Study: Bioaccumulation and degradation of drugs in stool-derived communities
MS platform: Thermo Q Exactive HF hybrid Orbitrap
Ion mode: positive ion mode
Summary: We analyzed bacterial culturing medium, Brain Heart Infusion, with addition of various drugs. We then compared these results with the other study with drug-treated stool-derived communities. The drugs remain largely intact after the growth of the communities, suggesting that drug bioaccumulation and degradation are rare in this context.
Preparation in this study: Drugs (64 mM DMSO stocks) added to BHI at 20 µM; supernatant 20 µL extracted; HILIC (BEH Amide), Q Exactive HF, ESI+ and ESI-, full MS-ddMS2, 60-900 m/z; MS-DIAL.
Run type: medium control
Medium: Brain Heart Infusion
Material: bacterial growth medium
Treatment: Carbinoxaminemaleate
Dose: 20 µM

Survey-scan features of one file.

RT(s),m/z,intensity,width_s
155,356.145,3.4e6,2
155,281.074,2.5e6,2
155,295.129,2.4e6,2
155,329.182,2.2e6,5
155,728.305,1.9e6,3
155,354.165,1.6e6,2
155,325.149,1.6e6,2
155,130.050,1.6e6,6
155,557.819,1.5e6,2
155,607.306,1.4e6,2
155,359.229,1.3e6,3
155,236.998,1.3e6,2
155,378.127,1.3e6,2
155,330.130,1.2e6,2
155,368.180,7.9e5,2
155,174.087,7.8e5,3
155,561.285,6.8e5,2
155,281.113,6.4e5,2
155,329.218,6.0e5,2
155,352.112,5.8e5,2
155,347.156,5.4e5,2
155,677.399,5.3e5,2
155,463.217,4.9e5,2
155,180.087,4.5e5,3
155,273.145,4.5e5,7
155,493.238,3.7e5,2
156,585.325,4.8e6,3
156,252.109,4.4e6,4
156,488.251,3.8e6,3
156,346.198,3.1e6,2
156,690.344,2.7e6,2
156,251.106,2.5e6,2
156,148.097,1.6e6,4
156,310.176,1.5e6,2
156,330.166,1.3e6,2
156,276.144,1.1e6,4
156,430.266,1.1e6,2
156,472.205,9.4e5,2
156,447.260,8.6e5,2
156,470.334,8.2e5,5
156,479.298,7.9e5,2
156,334.197,7.8e5,5
156,198.097,7.4e5,3
156,324.155,6.3e5,3
156,401.239,6.0e5,3
156,377.192,5.6e5,3
156,429.234,5.6e5,3
156,160.097,5.2e5,4
156,378.169,4.4e5,3
156,367.196,4.1e5,4
156,305.134,3.9e5,2
156,320.182,4.5e6,4
156,134.081,3.9e6,2
156,207.080,2.9e6,2
156,190.107,2.0e6,3
156,345.213,1.6e6,3
156,102.055,1.5e6,2
156,395.203,1.1e6,3
156,471.189,9.8e5,3
156,291.155,9.6e5,3
156,337.161,8.9e5,2
156,403.219,8.0e5,7
156,365.192,7.2e5,3
156,293.113,6.9e5,2
156,333.156,6.5e5,2
156,111.590,6.2e5,2
156,527.319,5.1e5,2
156,322.143,5.1e5,2
156,227.139,5.0e5,2
156,542.246,4.6e5,2
156,375.224,4.2e5,4
156,88.076,4.1e5,6
156,148.061,4.1e5,5
156,173.129,4.0e5,6
156,129.102,3.2e6,2
156,454.266,2.6e6,2
156,351.176,2.5e6,4
156,391.198,1.4e6,2
156,664.328,1.3e6,2
156,148.043,1.1e6,2
156,776.346,9.1e5,2
156,157.097,7.8e5,4
156,557.330,3.8e5,4
157,283.127,3.3e6,4
157,127.050,3.0e6,2
157,603.314,2.6e6,5
157,304.187,2.4e6,2
157,387.271,2.2e6,2
157,578.249,2.2e6,2
157,197.090,2.0e6,2
157,401.287,2.0e6,5
157,302.171,1.8e6,3
157,213.123,1.5e6,4
157,373.208,1.2e6,5
157,349.208,1.2e6,2
157,447.245,1.0e6,2
157,594.325,9.9e5,2
157,413.239,8.3e5,5
157,471.257,7.6e5,3
157,568.273,6.2e5,2
157,446.261,6.0e5,4
157,210.076,5.6e5,2
157,240.134,5.4e5,2
157,471.220,5.1e5,2
157,405.180,4.7e5,2
157,417.192,4.7e5,2
157,399.224,4.2e5,2
157,284.161,3.9e5,3
157,393.235,3.5e5,2
157,272.124,3.5e5,3
157,518.282,3.5e5,2
157,245.077,4.6e6,2
157,169.097,4.2e6,3
157,258.145,2.4e6,2
157,385.220,1.9e6,2
157,407.229,1.6e6,3
157,763.914,1.5e6,3
157,336.159,1.2e6,2
157,285.145,1.0e6,4
157,632.323,9.9e5,2
157,366.178,9.6e5,2
157,355.198,9.4e5,3
157,112.100,8.9e5,2
157,521.282,8.5e5,2
157,152.071,8.4e5,2
157,776.425,8.3e5,2
157,477.219,8.2e5,2
157,65.285,8.2e5,3
157,391.183,8.0e5,2
157,409.182,7.3e5,2
157,314.135,6.6e5,3
157,256.129,6.5e5,2
157,65.287,6.2e5,2
157,288.119,6.2e5,2
157,435.245,6.0e5,4
157,188.105,5.7e5,2
157,513.303,5.0e5,2
157,310.140,4.9e5,5
157,122.081,4.5e5,2
157,663.384,4.2e5,2
157,262.142,3.9e5,2
157,784.937,3.6e5,2
158,217.082,3.9e6,2
158,312.111,2.5e6,5
158,247.140,2.3e6,2
158,506.299,1.4e6,3
158,761.436,1.1e6,2
158,878.422,9.3e5,2
158,408.198,9.1e5,3
158,520.298,7.2e5,2
158,298.138,6.0e5,4
158,435.272,4.8e5,5
158,883.491,4.6e5,2
158,821.385,4.4e5,3
158,501.293,4.2e5,2
158,388.219,4.2e5,8
158,126.055,3.7e5,12
158,290.171,4.5e6,5
158,279.137,4.3e6,3
158,303.145,4.2e6,2
158,856.442,4.1e6,2
158,277.085,3.8e6,2
158,578.285,2.9e6,2
158,239.150,9.8e5,3
158,265.122,6.9e5,2
158,342.155,6.1e5,2
158,272.135,5.8e5,2
158,376.154,5.3e5,3
158,600.268,5.3e5,2
158,534.260,5.2e5,2
158,329.146,4.9e5,4
158,484.325,4.8e5,7
158,382.245,4.7e5,2
158,171.113,4.6e5,6
158,253.112,4.2e5,4
158,310.669,4.0e5,6
158,331.161,4.0e5,2
158,352.151,3.8e5,4
158,436.217,1.7e6,6
158,280.091,1.3e6,2
158,393.250,8.9e5,2
158,476.235,8.5e5,2
158,341.182,8.1e5,2
158,368.229,7.1e5,5
158,171.077,6.8e5,4
158,848.929,6.2e5,2
158,280.130,5.7e5,2
158,535.251,5.0e5,2
158,228.098,4.8e5,5
158,204.087,4.2e5,2
158,74.928,4.1e5,3
158,712.307,3.9e5,2
158,444.209,3.6e5,2
159,237.090,3.4e6,2
159,337.679,2.3e6,2
159,504.247,1.7e6,3
159,194.165,1.3e6,2
159,433.193,9.9e5,2
159,259.129,8.8e5,12
159,104.582,8.5e5,2
159,216.098,6.9e5,3
159,445.229,6.5e5,4
159,340.198,6.2e5,3
159,519.314,6.0e5,2
159,65.039,5.4e5,3
159,126.091,4.4e5,2
159,320.124,4.2e5,2
159,65.040,4.0e5,3
159,107.061,4.0e5,2
159,355.161,4.0e5,3
159,556.310,4.0e5,4
159,211.106,3.9e5,2
159,507.212,3.9e5,2
159,201.087,3.7e5,2
159,440.251,4.4e6,3
159,239.103,4.1e6,3
159,276.156,3.8e6,5
159,130.086,3.0e6,2
159,112.076,2.4e6,3
159,158.081,2.1e6,2
159,347.156,1.9e6,2
159,559.321,1.7e6,2
159,84.081,1.3e6,4
159,128.071,1.1e6,5
159,198.074,1.1e6,2
159,400.219,1.1e6,7
159,447.228,1.0e6,3
159,201.123,8.3e5,7
159,74.927,8.1e5,3
159,227.100,7.3e5,2
159,300.167,7.3e5,4
159,547.251,5.5e5,2
159,265.059,5.4e5,2
159,177.089,5.4e5,2
159,805.420,5.4e5,2
159,400.198,5.2e5,2
159,466.206,5.2e5,2
159,315.155,4.9e5,3
159,474.256,4.5e5,11
159,114.103,4.0e5,4
159,168.585,3.5e5,2
160,331.198,4.0e6,3
160,619.328,2.2e6,4
160,133.074,2.0e6,2
160,528.266,1.8e6,3
160,350.138,1.6e6,2
160,263.146,1.1e6,2
160,254.186,7.8e5,2
160,812.452,7.2e5,2
160,342.214,6.4e5,7
160,350.174,6.1e5,2
160,318.130,5.2e5,2
160,603.337,4.4e5,3
160,517.299,4.3e5,3
160,421.229,4.0e5,4
160,110.060,3.8e5,3
160,269.124,3.5e5,3
160,363.197,3.5e5,3
160,267.109,4.3e6,2
160,359.265,4.1e6,3
160,264.101,1.7e6,2
160,262.129,1.4e6,5
160,91.052,1.2e6,2
160,374.138,1.1e6,2
160,475.253,8.3e5,2
160,164.092,8.2e5,4
160,114.066,7.1e5,3
160,407.265,6.1e5,3
160,254.111,6.0e5,2
160,500.271,4.8e5,5
160,412.219,4.4e5,2
160,157.097,4.3e5,2
160,293.161,3.8e5,4
160,69.812,3.8e5,2
160,129.055,3.6e5,5
160,198.087,4.1e6,2
160,373.281,3.4e6,4
160,527.246,3.0e6,2
160,279.101,2.8e6,2
160,281.113,2.6e6,3
160,562.254,1.7e6,3
160,465.282,1.7e6,2
160,366.164,1.6e6,3
160,458.261,1.4e6,3
160,310.167,1.1e6,4
160,488.272,1.1e6,2
160,195.113,1.1e6,2
160,266.187,8.7e5,2
160,687.356,7.8e5,2
160,275.124,7.3e5,3
160,464.215,5.9e5,2
160,852.496,5.8e5,3
160,433.229,5.6e5,5
160,86.044,5.2e5,2
160,266.160,4.7e5,2
160,412.183,4.2e5,2
160,543.315,4.1e5,6
160,540.231,3.8e5,2
160,308.127,3.8e5,3
160,498.340,3.6e5,2
161,575.283,4.6e6,4
161,306.166,4.0e6,4
161,157.061,2.1e6,2
161,401.203,1.6e6,3
161,277.140,1.6e6,5
161,230.114,1.4e6,2
161,546.277,1.2e6,2
161,527.281,1.2e6,3
161,333.140,9.7e5,2
161,589.320,8.1e5,2
161,325.149,8.0e5,3
161,314.171,7.5e5,4
161,340.150,7.4e5,4
161,388.208,6.3e5,4
161,339.165,5.1e5,4
161,767.359,5.0e5,2
161,511.288,4.6e5,3
161,444.318,4.2e5,6
161,549.228,4.1e5,2
161,509.244,3.7e5,2
161,233.150,2.0e6,3
161,280.202,1.7e6,2
161,268.127,1.5e6,3
161,388.135,1.2e6,2
161,133.061,9.6e5,3
161,499.288,7.2e5,4
161,491.283,6.4e5,3
161,61.536,5.0e5,3
161,316.177,4.4e5,2
161,465.219,4.2e5,2
161,242.114,3.8e5,2
161,61.537,3.5e5,3
162,497.272,3.9e6,3
162,528.230,2.7e6,2
162,423.198,2.3e6,3
162,271.129,1.6e6,2
162,374.203,1.5e6,2
162,276.138,8.9e5,2
162,472.240,8.6e5,5
162,425.251,5.6e5,4
162,337.199,5.2e5,2
162,485.272,4.6e5,5
162,563.303,4.5e5,3
162,265.085,4.4e5,2
162,541.346,4.3e5,2
162,524.247,4.2e5,4
162,459.245,4.0e5,5
162,329.193,3.8e5,2
162,437.203,4.3e6,3
162,290.171,3.5e6,2
162,363.151,9.6e5,1
162,418.229,9.3e5,2
162,67.289,8.3e5,2
162,460.240,7.9e5,4
162,391.219,7.2e5,2
162,462.256,6.6e5,2
162,492.267,6.6e5,3
162,199.108,6.5e5,3
162,565.262,6.2e5,4
162,67.291,5.9e5,3
162,508.239,5.6e5,2
162,273.145,5.5e5,4
162,367.197,5.0e5,4
162,336.179,4.7e5,2
162,503.282,4.4e5,2
162,372.188,4.2e5,3
162,459.185,3.6e5,2
162,328.694,3.4e5,2
162,315.166,4.1e6,2
162,755.394,4.1e6,2
162,348.177,4.0e6,3
162,83.061,2.7e6,2
162,214.119,2.2e6,2
162,362.192,2.0e6,4
162,278.117,1.7e6,2
162,333.177,1.6e6,6
162,121.063,1.1e6,2
162,646.341,1.1e6,3
162,635.284,1.0e6,4
162,244.166,9.7e5,2
162,419.214,8.7e5,5
162,328.198,8.7e5,2
162,206.102,8.3e5,2
162,415.219,7.9e5,4
162,530.295,7.8e5,2
162,360.187,7.8e5,4
162,404.214,7.3e5,2
162,215.103,6.4e5,7
162,671.351,6.3e5,2
162,385.208,6.0e5,2
162,251.114,5.5e5,3
162,330.166,5.3e5,2
162,465.165,4.3e5,2
162,98.060,4.1e5,3
162,439.266,3.9e5,3
162,61.782,3.8e5,4
162,557.292,3.7e5,4
162,369.176,3.6e5,4
162,70.035,3.4e5,2
163,466.227,3.9e6,3
